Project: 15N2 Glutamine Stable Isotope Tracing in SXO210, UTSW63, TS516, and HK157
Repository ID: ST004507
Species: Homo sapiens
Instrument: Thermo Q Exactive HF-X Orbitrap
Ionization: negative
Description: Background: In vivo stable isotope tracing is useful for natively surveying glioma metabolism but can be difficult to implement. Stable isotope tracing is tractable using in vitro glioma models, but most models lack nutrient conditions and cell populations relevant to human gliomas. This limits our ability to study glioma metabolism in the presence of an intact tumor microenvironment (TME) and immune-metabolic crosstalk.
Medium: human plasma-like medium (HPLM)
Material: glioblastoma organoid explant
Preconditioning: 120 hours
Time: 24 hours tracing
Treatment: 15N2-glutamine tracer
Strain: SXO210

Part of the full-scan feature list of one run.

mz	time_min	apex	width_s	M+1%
317.250	1.24	6.7e5	15	-
868.609	1.24	6.4e5	23	51
145.051	1.24	6.2e5	19	-
237.080	1.24	5.9e5	24	-
207.139	1.24	5.6e5	16	-
601.324	1.24	4.5e5	17	-
795.556	1.24	4.5e5	26	-
763.513	1.24	4.0e5	19	-
77.863	1.24	3.1e5	9	-
697.491	1.26	1.0e6	9	45
255.211	1.26	1.0e6	11	-
239.202	1.26	9.3e5	15	-
249.186	1.26	9.0e5	15	-
726.546	1.26	9.0e5	20	-
683.475	1.26	8.0e5	11	-
195.139	1.26	7.9e5	10	-
211.134	1.26	7.8e5	18	-
309.171	1.26	7.7e5	14	-
255.207	1.26	6.4e5	12	-
256.314	1.26	6.1e5	16	-
270.143	1.26	5.3e5	10	-
239.096	1.26	4.1e5	10	-
251.096	1.26	3.8e5	10	-
163.065	1.26	3.4e5	11	-
102.064	1.26	3.0e5	26	-
537.320	1.26	2.9e5	16	-
243.197	1.28	7.4e5	18	-
267.197	1.28	6.7e5	12	-
449.328	1.28	6.1e5	33	-
794.573	1.28	5.9e5	11	59
241.145	1.28	4.3e5	31	-
852.614	1.28	3.9e5	15	56
421.297	1.28	3.8e5	14	-
226.181	1.30	5.8e5	23	-
155.071	1.30	4.1e5	18	-
285.186	1.30	3.6e5	10	-
127.077	1.30	2.5e5	23	-
816.578	1.32	1.2e6	43	-
765.529	1.32	1.0e6	19	-
841.581	1.32	8.7e5	15	-
768.555	1.32	8.5e5	18	-
844.609	1.32	8.5e5	17	-
738.509	1.32	8.1e5	19	51
257.176	1.32	7.9e5	17	-
822.579	1.32	7.6e5	20	-
559.305	1.32	7.1e5	18	-
281.260	1.32	6.7e5	23	-
819.560	1.32	5.7e5	18	-
728.525	1.32	5.2e5	21	-
727.549	1.32	4.9e5	19	-
843.597	1.32	4.7e5	8	-
793.561	1.32	4.6e5	15	-
866.593	1.32	4.2e5	36	-
192.116	1.32	3.9e5	16	-
714.509	1.32	3.3e5	15	-
329.153	1.32	2.9e5	16	-
724.531	1.33	1.2e6	18	46
758.572	1.33	1.1e6	20	62
780.593	1.33	1.0e6	20	-
762.509	1.33	9.4e5	17	-
235.134	1.33	7.8e5	15	-
557.289	1.33	7.3e5	19	-
847.592	1.33	5.9e5	16	-
239.093	1.33	5.7e5	10	-
844.572	1.33	5.3e5	19	-
532.277	1.33	4.9e5	17	-
138.944	1.33	4.9e5	21	-
256.161	1.33	3.6e5	10	-
756.556	1.33	3.6e5	7	-
265.157	1.33	3.4e5	17	-
225.150	1.33	3.0e5	17	-
283.178	1.35	1.2e6	8	-
794.553	1.35	9.9e5	23	-
461.266	1.35	6.4e5	19	-
700.530	1.35	5.8e5	19	64
270.216	1.35	4.7e5	16	-
311.223	1.35	3.9e5	9	-
745.560	1.37	7.6e5	17	-
197.155	1.37	6.5e5	15	-
270.208	1.37	4.7e5	15	-
511.295	1.37	4.5e5	17	-
284.224	1.37	3.1e5	14	-
846.624	1.39	8.8e5	18	-
165.059	1.39	8.3e5	6	-
135.975	1.39	4.7e5	8	-
769.559	1.39	4.6e5	19	-
193.054	1.39	3.8e5	11	-
241.039	1.39	3.6e5	11	-
117.019	1.39	3.4e5	47	-
182.964	1.39	3.3e5	24	-
111.938	1.39	3.3e5	8	-
167.038	1.39	2.2e5	29	-
214.190	1.39	2.2e5	7	-
225.207	1.41	1.0e6	9	-
728.562	1.41	6.3e5	23	67
511.305	1.41	6.2e5	20	-
245.140	1.41	5.9e5	15	-
792.540	1.41	5.6e5	17	-
273.135	1.41	5.2e5	23	-
227.166	1.41	3.5e5	18	-
